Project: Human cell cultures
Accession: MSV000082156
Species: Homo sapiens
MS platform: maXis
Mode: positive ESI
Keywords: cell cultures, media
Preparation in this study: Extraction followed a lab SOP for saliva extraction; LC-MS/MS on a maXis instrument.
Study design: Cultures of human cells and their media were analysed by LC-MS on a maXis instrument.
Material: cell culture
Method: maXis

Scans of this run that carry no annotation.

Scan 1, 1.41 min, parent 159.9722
m/z 90.951 / 100; 97.973 / 241; 113.964 / 127; 118.944 / 158; 128.959 / 208; 131.976 / 259; 140.968 / 100; 141.959 / 677; 143.994 / 89; 146.971 / 193; 148.982 / 206; 159.969 / 999.

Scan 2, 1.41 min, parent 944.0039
m/z 322.913 / 450; 323.181 / 369; 325.151 / 500; 415.007 / 327; 424.481 / 999; 476.005 / 327; 545.982 / 696; 588.713 / 344; 604.776 / 418; 720.575 / 418; 726.669 / 344; 872.030 / 360; 881.131 / 278; 889.831 / 360; 895.498 / 458; 902.013 / 393.

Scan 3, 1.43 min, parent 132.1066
m/z 86.096 / 183; 87.098 / 268; 88.027 / 231; 113.063 / 207; 113.964 / 570; 114.962 / 109; 132.103 / 999.

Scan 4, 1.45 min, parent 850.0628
m/z 227.925 / 84; 291.939 / 90; 295.954 / 100; 339.946 / 114; 379.104 / 96; 431.940 / 118; 519.004 / 94; 543.972 / 87; 622.009 / 84; 675.063 / 90; 676.002 / 101; 678.038 / 107; 693.973 / 87; 695.975 / 107; 808.006 / 999; 809.002 / 384; 809.991 / 125; 850.057 / 301.

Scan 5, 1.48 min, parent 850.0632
m/z 97.065 / 129; 268.923 / 93; 359.945 / 92; 461.001 / 80; 471.948 / 82; 491.925 / 118; 543.982 / 117; 557.974 / 118; 622.020 / 105; 636.982 / 86; 655.974 / 123; 675.962 / 114; 676.251 / 153; 757.885 / 86; 808.006 / 999; 808.116 / 101; 809.004 / 215; 850.059 / 371.

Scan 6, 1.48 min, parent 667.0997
m/z 267.103 / 40; 267.998 / 77; 284.923 / 54; 297.033 / 49; 297.913 / 54; 331.925 / 73; 331.965 / 67; 371.978 / 49; 393.974 / 160; 395.980 / 60; 457.984 / 54; 475.978 / 57; 557.996 / 77; 620.052 / 39; 622.029 / 999; 622.128 / 45; 623.018 / 175; 623.069 / 82.

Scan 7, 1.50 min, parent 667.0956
m/z 243.039 / 50; 248.981 / 75; 269.948 / 73; 274.942 / 51; 291.930 / 70; 331.943 / 83; 393.974 / 55; 456.004 / 47; 457.012 / 78; 457.982 / 55; 477.994 / 61; 540.020 / 132; 549.936 / 65; 558.822 / 53; 606.093 / 77; 621.969 / 59; 622.023 / 999; 623.014 / 110.

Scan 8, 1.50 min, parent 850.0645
m/z 245.938 / 121; 321.934 / 138; 325.831 / 89; 412.953 / 92; 431.934 / 78; 432.962 / 96; 451.949 / 78; 481.034 / 99; 566.974 / 97; 602.021 / 178; 673.356 / 86; 675.975 / 147; 682.528 / 108; 767.804 / 75; 807.995 / 999; 808.082 / 96; 809.008 / 185; 850.053 / 338.

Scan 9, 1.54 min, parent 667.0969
m/z 248.920 / 58; 248.984 / 57; 267.949 / 71; 287.942 / 65; 289.946 / 69; 320.785 / 75; 356.958 / 58; 411.961 / 59; 451.757 / 57; 457.979 / 107; 485.812 / 71; 512.042 / 50; 558.024 / 57; 562.750 / 52; 591.771 / 105; 622.032 / 999; 623.033 / 154; 624.065 / 52.

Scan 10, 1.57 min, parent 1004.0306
m/z 84.081 / 999; 466.921 / 62; 468.739 / 98; 664.083 / 87; 672.824 / 148; 679.810 / 145; 761.971 / 185; 773.906 / 50; 806.019 / 95; 839.794 / 50; 855.718 / 168; 883.850 / 104; 890.914 / 140; 943.984 / 991; 945.006 / 484; 955.958 / 179; 959.072 / 129.

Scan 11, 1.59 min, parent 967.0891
m/z 197.045 / 73; 286.923 / 73; 349.110 / 107; 452.917 / 76; 578.259 / 68; 592.955 / 121; 601.308 / 40; 625.998 / 145; 643.990 / 51; 677.988 / 74; 692.958 / 54; 723.889 / 48; 789.999 / 148; 922.005 / 999; 922.832 / 37; 923.015 / 162; 924.089 / 87.

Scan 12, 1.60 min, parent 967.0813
m/z 321.926 / 139; 334.816 / 119; 389.826 / 123; 487.659 / 81; 492.564 / 36; 604.678 / 163; 622.042 / 205; 644.005 / 266; 677.981 / 127; 789.992 / 81; 874.148 / 50; 922.019 / 999; 922.103 / 91; 923.008 / 461; 952.686 / 79.

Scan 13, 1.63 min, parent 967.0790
m/z 228.906 / 122; 229.925 / 151; 326.977 / 196; 341.935 / 168; 352.211 / 92; 568.953 / 81; 637.757 / 76; 668.956 / 109; 677.967 / 194; 752.835 / 48; 760.031 / 54; 869.746 / 142; 872.053 / 72; 885.940 / 55; 922.017 / 999; 923.000 / 316; 924.009 / 186; 925.068 / 81.

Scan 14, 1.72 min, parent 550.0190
m/z 115.965 / 349; 180.085 / 183; 247.854 / 216; 340.929 / 105; 431.949 / 128; 440.950 / 141; 449.729 / 171; 466.040 / 103; 488.867 / 196; 526.996 / 999; 527.180 / 55; 527.764 / 55; 528.492 / 163; 531.164 / 151; 533.998 / 176.

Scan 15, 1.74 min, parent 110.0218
m/z 79.018 / 808; 87.004 / 229; 97.032 / 961; 99.010 / 808; 100.014 / 686; 108.028 / 999.

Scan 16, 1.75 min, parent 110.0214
m/z 87.007 / 739; 98.014 / 287; 99.012 / 999.

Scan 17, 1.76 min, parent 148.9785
m/z 84.961 / 164; 108.043 / 246; 130.968 / 270; 138.019 / 270; 148.978 / 999.

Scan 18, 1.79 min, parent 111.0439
m/z 79.520 / 76; 87.007 / 180; 88.022 / 192; 98.514 / 999; 99.013 / 490; 99.532 / 686.

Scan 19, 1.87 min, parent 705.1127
m/z 223.896 / 192; 273.107 / 178; 291.820 / 168; 323.971 / 158; 367.925 / 170; 390.866 / 128; 406.845 / 104; 445.780 / 165; 467.784 / 133; 568.986 / 128; 579.971 / 165; 602.029 / 141; 622.019 / 121; 644.012 / 999; 645.028 / 207; 646.010 / 131; 662.857 / 131; 696.955 / 126.

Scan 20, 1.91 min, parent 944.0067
m/z 137.072 / 102; 206.995 / 86; 363.002 / 126; 368.452 / 123; 448.182 / 70; 471.833 / 106; 579.905 / 91; 593.750 / 93; 601.754 / 96; 622.031 / 136; 665.514 / 75; 694.728 / 93; 708.877 / 120; 740.976 / 70; 761.911 / 107; 814.800 / 70; 815.981 / 74; 943.999 / 999.

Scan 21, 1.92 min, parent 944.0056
m/z 195.025 / 597; 320.113 / 195; 340.847 / 608; 496.007 / 576; 525.668 / 424; 566.910 / 500; 613.723 / 467; 614.670 / 456; 741.800 / 825; 775.975 / 999; 835.899 / 228; 922.049 / 489; 927.556 / 337; 940.974 / 576.

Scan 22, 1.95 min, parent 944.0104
m/z 331.009 / 758; 408.948 / 930; 536.949 / 207; 537.835 / 321; 560.609 / 930; 578.253 / 999; 615.599 / 207; 693.019 / 643; 718.941 / 781; 793.741 / 540; 940.603 / 161.

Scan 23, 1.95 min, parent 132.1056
m/z 86.098 / 661; 113.967 / 136; 132.102 / 999.

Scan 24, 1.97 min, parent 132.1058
m/z 75.027 / 861; 86.101 / 999; 87.100 / 593; 93.960 / 723; 114.958 / 434.

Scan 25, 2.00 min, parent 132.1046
m/z 85.988 / 210; 86.098 / 646; 98.963 / 140; 113.958 / 103; 132.103 / 999.

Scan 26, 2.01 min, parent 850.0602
m/z 320.924 / 79; 348.982 / 81; 411.938 / 129; 431.936 / 84; 460.760 / 112; 471.952 / 78; 503.959 / 75; 543.950 / 107; 544.944 / 75; 561.284 / 111; 615.027 / 81; 666.736 / 79; 675.997 / 163; 695.996 / 74; 697.987 / 90; 807.997 / 999; 809.001 / 282; 832.328 / 89.

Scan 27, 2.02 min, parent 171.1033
m/z 133.934 / 986; 148.987 / 999; 153.913 / 824.

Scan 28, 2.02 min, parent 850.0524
m/z 216.945 / 112; 236.964 / 140; 288.007 / 136; 292.920 / 136; 352.944 / 182; 423.222 / 112; 469.001 / 136; 470.842 / 158; 537.076 / 116; 543.950 / 221; 587.850 / 212; 610.720 / 131; 655.980 / 125; 695.975 / 123; 706.006 / 114; 808.001 / 999; 809.007 / 357; 850.040 / 445.

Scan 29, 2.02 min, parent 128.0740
m/z 127.045 / 381; 128.079 / 999; 128.103 / 390.

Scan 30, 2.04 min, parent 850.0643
m/z 140.067 / 176; 175.036 / 236; 226.114 / 281; 228.916 / 199; 234.829 / 281; 247.000 / 176; 312.939 / 170; 406.900 / 218; 464.762 / 301; 642.860 / 165; 647.769 / 145; 675.973 / 221; 692.670 / 170; 714.802 / 173; 742.687 / 196; 808.011 / 999; 808.978 / 539; 809.042 / 145.

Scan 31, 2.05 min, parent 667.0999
m/z 223.091 / 92; 289.936 / 95; 304.954 / 106; 338.856 / 100; 347.936 / 92; 354.962 / 134; 379.790 / 93; 393.975 / 91; 419.885 / 88; 453.047 / 121; 476.000 / 103; 497.991 / 108; 500.424 / 124; 512.957 / 89; 558.029 / 133; 621.963 / 129; 622.025 / 999; 623.027 / 197.

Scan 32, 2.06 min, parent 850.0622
m/z 318.801 / 87; 348.974 / 78; 350.969 / 111; 431.951 / 121; 457.794 / 83; 509.996 / 89; 602.014 / 81; 627.047 / 79; 644.018 / 79; 655.995 / 102; 672.667 / 79; 675.979 / 251; 755.821 / 84; 772.884 / 112; 797.038 / 80; 808.001 / 999; 809.012 / 102; 850.060 / 467.

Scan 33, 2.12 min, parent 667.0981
m/z 125.032 / 112; 265.114 / 96; 311.943 / 106; 338.126 / 88; 351.967 / 85; 364.858 / 109; 386.138 / 54; 393.972 / 62; 415.984 / 82; 437.260 / 50; 475.977 / 77; 486.902 / 67; 496.006 / 50; 605.843 / 67; 622.025 / 999; 623.031 / 104; 623.065 / 77; 647.714 / 84.

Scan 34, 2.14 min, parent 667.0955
m/z 365.030 / 142; 375.954 / 92; 393.969 / 77; 422.755 / 112; 457.746 / 97; 464.915 / 49; 475.992 / 134; 524.075 / 47; 558.011 / 101; 602.010 / 74; 622.029 / 999; 622.430 / 127; 623.040 / 148; 642.306 / 64.

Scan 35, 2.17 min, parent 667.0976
m/z 221.077 / 149; 266.936 / 133; 279.023 / 95; 287.948 / 138; 313.293 / 70; 316.009 / 37; 329.967 / 88; 399.754 / 117; 403.956 / 33; 413.984 / 67; 446.918 / 177; 477.978 / 126; 530.909 / 74; 537.659 / 110; 620.013 / 186; 622.033 / 999; 623.027 / 296; 652.860 / 112.

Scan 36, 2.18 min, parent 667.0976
m/z 277.017 / 86; 291.808 / 113; 329.952 / 140; 347.137 / 100; 362.882 / 156; 371.981 / 179; 393.981 / 208; 422.881 / 86; 425.254 / 133; 485.030 / 84; 494.013 / 111; 519.991 / 109; 545.119 / 217; 567.876 / 109; 568.961 / 135; 582.853 / 131; 622.029 / 999; 623.014 / 273.

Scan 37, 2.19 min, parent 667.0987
m/z 246.916 / 113; 247.104 / 78; 269.939 / 74; 307.825 / 67; 348.979 / 72; 413.994 / 98; 422.917 / 71; 443.035 / 75; 510.127 / 73; 539.996 / 230; 556.917 / 85; 557.991 / 90; 567.902 / 75; 622.032 / 999; 622.088 / 88; 622.972 / 126; 623.034 / 120; 624.038 / 101.

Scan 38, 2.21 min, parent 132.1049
m/z 86.097 / 456; 90.949 / 101; 100.995 / 55; 113.966 / 112; 132.103 / 999.

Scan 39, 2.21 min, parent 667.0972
m/z 98.060 / 138; 214.899 / 99; 267.942 / 90; 270.019 / 128; 288.928 / 125; 292.910 / 158; 358.884 / 111; 395.992 / 88; 417.958 / 125; 446.990 / 84; 457.959 / 71; 478.962 / 145; 531.513 / 105; 581.846 / 77; 602.024 / 114; 622.024 / 999; 623.056 / 189; 626.733 / 77.

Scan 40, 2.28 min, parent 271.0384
m/z 86.061 / 251; 123.117 / 137; 139.017 / 177; 156.010 / 999; 157.008 / 172; 191.150 / 165; 202.886 / 46; 206.960 / 153; 214.059 / 77; 233.978 / 237; 248.921 / 134; 253.146 / 158; 255.133 / 117; 269.136 / 175; 269.254 / 156; 271.036 / 144.

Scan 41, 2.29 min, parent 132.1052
m/z 86.097 / 660; 86.119 / 106; 113.966 / 196; 132.104 / 999.

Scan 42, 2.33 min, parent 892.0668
m/z 156.023 / 44; 223.936 / 41; 247.938 / 44; 249.998 / 48; 271.033 / 523; 272.033 / 68; 294.002 / 39; 351.951 / 50; 393.976 / 46; 477.968 / 49; 495.988 / 50; 539.998 / 66; 622.030 / 999; 623.032 / 177; 635.503 / 40; 639.960 / 59; 789.914 / 54; 794.292 / 59.

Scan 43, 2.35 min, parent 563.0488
m/z 248.057 / 41; 271.030 / 49; 290.016 / 54; 293.014 / 999; 294.020 / 173; 295.016 / 125; 296.999 / 37; 310.821 / 30; 311.022 / 47; 316.174 / 46.

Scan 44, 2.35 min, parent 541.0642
m/z 156.012 / 350; 157.014 / 44; 158.019 / 49; 269.126 / 34; 270.856 / 43; 271.031 / 999; 271.160 / 52; 272.033 / 209; 273.025 / 137; 273.080 / 32; 273.164 / 47; 294.031 / 35; 335.879 / 43; 341.897 / 31; 345.014 / 42; 430.934 / 40; 483.831 / 39; 507.498 / 58.

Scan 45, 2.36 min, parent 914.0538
m/z 293.010 / 999; 294.013 / 243; 294.145 / 88; 295.020 / 86; 523.464 / 92; 599.961 / 57; 600.984 / 103; 620.195 / 54; 643.990 / 103; 644.026 / 206; 645.014 / 66; 774.401 / 103; 786.164 / 114; 788.456 / 63; 792.130 / 54; 832.707 / 53; 877.968 / 83; 891.934 / 86.

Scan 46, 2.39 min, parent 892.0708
m/z 156.014 / 147; 271.031 / 516; 272.036 / 121; 293.009 / 46; 311.952 / 31; 393.963 / 44; 413.967 / 41; 415.967 / 31; 455.995 / 44; 477.977 / 30; 540.015 / 150; 621.951 / 33; 622.027 / 999; 623.035 / 121.

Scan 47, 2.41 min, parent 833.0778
m/z 293.014 / 999; 294.016 / 122; 295.012 / 97; 311.021 / 51; 563.038 / 247; 564.034 / 40.

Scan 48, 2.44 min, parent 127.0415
m/z 80.994 / 89; 81.053 / 159; 100.078 / 118; 107.949 / 125; 108.981 / 68; 110.063 / 124; 127.040 / 999.

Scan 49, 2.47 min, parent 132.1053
m/z 86.098 / 297; 100.940 / 75; 132.103 / 999.

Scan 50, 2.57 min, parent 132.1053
m/z 86.097 / 326; 87.102 / 82; 113.963 / 192; 132.103 / 999.

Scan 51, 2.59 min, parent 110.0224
m/z 87.004 / 999; 96.008 / 956; 97.028 / 146; 99.011 / 853.

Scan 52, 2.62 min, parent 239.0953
m/z 98.983 / 808; 128.133 / 156; 150.058 / 999; 168.978 / 391; 214.986 / 547.

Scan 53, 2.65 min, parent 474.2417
m/z 123.118 / 217; 177.125 / 250; 185.114 / 117; 221.133 / 157; 261.113 / 119; 274.127 / 153; 285.026 / 203; 301.958 / 186; 309.140 / 139; 327.002 / 141; 343.186 / 168; 358.998 / 122; 378.093 / 170; 398.026 / 144; 426.990 / 126; 471.303 / 117; 472.266 / 161; 474.243 / 999.

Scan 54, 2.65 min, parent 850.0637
m/z 151.940 / 155; 227.925 / 107; 228.944 / 90; 285.064 / 110; 472.073 / 106; 543.960 / 101; 562.874 / 136; 571.805 / 109; 583.954 / 129; 644.031 / 99; 661.000 / 155; 676.027 / 136; 707.562 / 140; 771.818 / 142; 807.998 / 999; 808.988 / 221; 809.075 / 123; 814.200 / 103.

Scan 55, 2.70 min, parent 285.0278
m/z 123.084 / 335; 128.976 / 368; 130.016 / 325; 156.013 / 999; 216.009 / 281; 221.930 / 402; 225.107 / 228; 243.970 / 272; 251.195 / 194; 251.215 / 718; 251.265 / 58; 263.041 / 465; 266.180 / 325; 283.263 / 262.

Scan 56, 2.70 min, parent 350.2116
m/z 99.082 / 449; 124.032 / 277; 134.089 / 267; 143.874 / 207; 159.079 / 134; 169.085 / 70; 176.066 / 175; 203.107 / 70; 229.930 / 248; 232.988 / 172; 237.907 / 169; 243.144 / 999; 249.146 / 200; 254.996 / 210; 315.003 / 274; 324.223 / 220; 332.978 / 162; 350.211 / 235.

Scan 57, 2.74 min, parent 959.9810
m/z 106.036 / 217; 174.040 / 192; 267.151 / 347; 308.974 / 254; 393.307 / 155; 485.945 / 206; 505.096 / 214; 540.002 / 214; 577.865 / 350; 646.011 / 162; 671.924 / 206; 677.989 / 247; 709.845 / 203; 764.881 / 147; 783.150 / 409; 857.163 / 310; 858.641 / 177; 959.970 / 999.

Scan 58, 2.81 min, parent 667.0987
m/z 86.062 / 183; 176.915 / 116; 246.925 / 116; 307.953 / 144; 333.955 / 147; 353.950 / 119; 413.961 / 133; 436.083 / 90; 453.162 / 137; 457.124 / 112; 460.992 / 95; 479.006 / 176; 482.904 / 109; 537.183 / 81; 548.101 / 133; 622.034 / 999; 623.244 / 116; 631.009 / 82.

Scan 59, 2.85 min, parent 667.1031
m/z 212.102 / 139; 229.153 / 135; 254.919 / 145; 281.050 / 133; 287.966 / 241; 290.939 / 137; 380.807 / 74; 393.978 / 161; 408.184 / 176; 499.714 / 72; 537.140 / 131; 558.012 / 112; 562.973 / 116; 588.744 / 133; 622.033 / 999; 623.031 / 190; 624.047 / 106; 641.239 / 123.

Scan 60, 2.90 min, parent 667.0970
m/z 165.950 / 99; 168.879 / 54; 271.069 / 93; 285.952 / 76; 289.941 / 70; 291.939 / 100; 393.968 / 87; 430.035 / 76; 475.008 / 105; 554.059 / 89; 594.688 / 66; 622.025 / 999; 623.034 / 118; 658.783 / 52; 663.416 / 67.

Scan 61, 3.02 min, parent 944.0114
m/z 165.061 / 687; 224.106 / 935; 242.147 / 763; 437.179 / 483; 442.331 / 741; 467.684 / 473; 486.402 / 773; 489.094 / 677; 494.349 / 601; 622.038 / 516; 679.849 / 559; 717.800 / 999; 745.384 / 570; 752.053 / 526; 752.313 / 709; 763.898 / 859; 833.825 / 526; 839.870 / 516.

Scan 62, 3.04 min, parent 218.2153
m/z 106.090 / 208; 116.073 / 217; 134.036 / 36; 135.922 / 140; 137.862 / 54; 147.975 / 193; 193.971 / 187; 218.213 / 999.

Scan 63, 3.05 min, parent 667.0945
m/z 177.045 / 77; 225.928 / 76; 269.935 / 100; 305.204 / 76; 315.939 / 77; 339.850 / 127; 351.957 / 109; 361.982 / 140; 393.977 / 86; 416.236 / 179; 427.951 / 90; 453.903 / 96; 477.025 / 96; 612.133 / 79; 613.680 / 77; 621.022 / 93; 622.026 / 999; 625.808 / 83.

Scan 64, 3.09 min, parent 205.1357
m/z 186.986 / 999; 187.003 / 760; 187.133 / 640; 189.013 / 589; 193.146 / 512.

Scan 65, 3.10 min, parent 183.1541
m/z 95.050 / 98; 97.970 / 185; 114.955 / 74; 129.068 / 44; 132.982 / 88; 140.995 / 116; 141.959 / 95; 141.974 / 110; 143.958 / 101; 156.142 / 666; 157.140 / 113; 159.969 / 305; 165.085 / 88; 176.989 / 141; 179.970 / 138; 183.151 / 999.

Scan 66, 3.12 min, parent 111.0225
m/z 88.028 / 963; 96.010 / 695; 109.044 / 999.

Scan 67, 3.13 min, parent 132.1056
m/z 86.096 / 659; 113.968 / 340; 115.965 / 179; 116.975 / 223; 132.105 / 999.

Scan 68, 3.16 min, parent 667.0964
m/z 97.039 / 258; 147.076 / 355; 165.074 / 298; 183.160 / 264; 247.941 / 258; 286.140 / 237; 311.949 / 276; 352.946 / 343; 386.846 / 270; 390.675 / 249; 452.551 / 267; 475.984 / 240; 546.293 / 231; 606.631 / 298; 622.026 / 999; 644.024 / 298; 662.904 / 307; 665.022 / 577.

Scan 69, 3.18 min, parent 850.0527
m/z 111.045 / 99; 171.082 / 102; 267.032 / 80; 268.093 / 75; 268.197 / 87; 353.171 / 77; 437.944 / 112; 452.929 / 88; 495.733 / 72; 523.953 / 74; 613.301 / 76; 630.717 / 72; 675.989 / 172; 742.895 / 103; 807.997 / 999; 809.001 / 131; 847.784 / 116; 850.045 / 281.

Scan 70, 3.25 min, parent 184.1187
m/z 123.043 / 252; 141.958 / 999; 143.960 / 398; 147.113 / 204; 149.099 / 287; 156.143 / 280; 159.968 / 612; 161.977 / 705; 165.105 / 194; 166.087 / 252.

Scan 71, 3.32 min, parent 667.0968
m/z 102.093 / 184; 169.128 / 154; 215.115 / 217; 301.873 / 227; 321.003 / 211; 337.107 / 192; 373.122 / 190; 391.971 / 249; 440.936 / 208; 489.826 / 154; 495.107 / 322; 551.279 / 181; 564.848 / 154; 566.312 / 303; 622.034 / 999; 623.037 / 320; 625.652 / 168; 641.131 / 244.

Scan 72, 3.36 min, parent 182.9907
m/z 84.047 / 261; 96.971 / 163; 114.968 / 191; 131.978 / 178; 140.964 / 258; 141.958 / 999; 152.974 / 314; 159.967 / 821; 160.098 / 55; 160.967 / 200; 161.099 / 209; 161.978 / 181; 165.087 / 172; 177.982 / 151; 179.979 / 326.

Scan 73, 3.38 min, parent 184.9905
m/z 89.043 / 192; 114.087 / 135; 114.958 / 196; 115.964 / 182; 140.996 / 192; 143.995 / 206; 145.956 / 253; 153.024 / 161; 161.972 / 999; 162.012 / 540; 163.097 / 223; 163.120 / 168; 163.968 / 213; 164.012 / 90; 167.106 / 291; 180.020 / 128; 180.036 / 111; 181.130 / 305.

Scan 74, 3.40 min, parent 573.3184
m/z 123.120 / 434; 145.051 / 411; 162.075 / 457; 167.946 / 325; 175.035 / 599; 179.152 / 331; 181.026 / 325; 185.082 / 314; 202.110 / 999; 251.150 / 365; 357.921 / 280; 365.064 / 399; 373.250 / 479; 445.952 / 399; 473.020 / 325; 483.275 / 519; 495.291 / 382; 523.040 / 502.
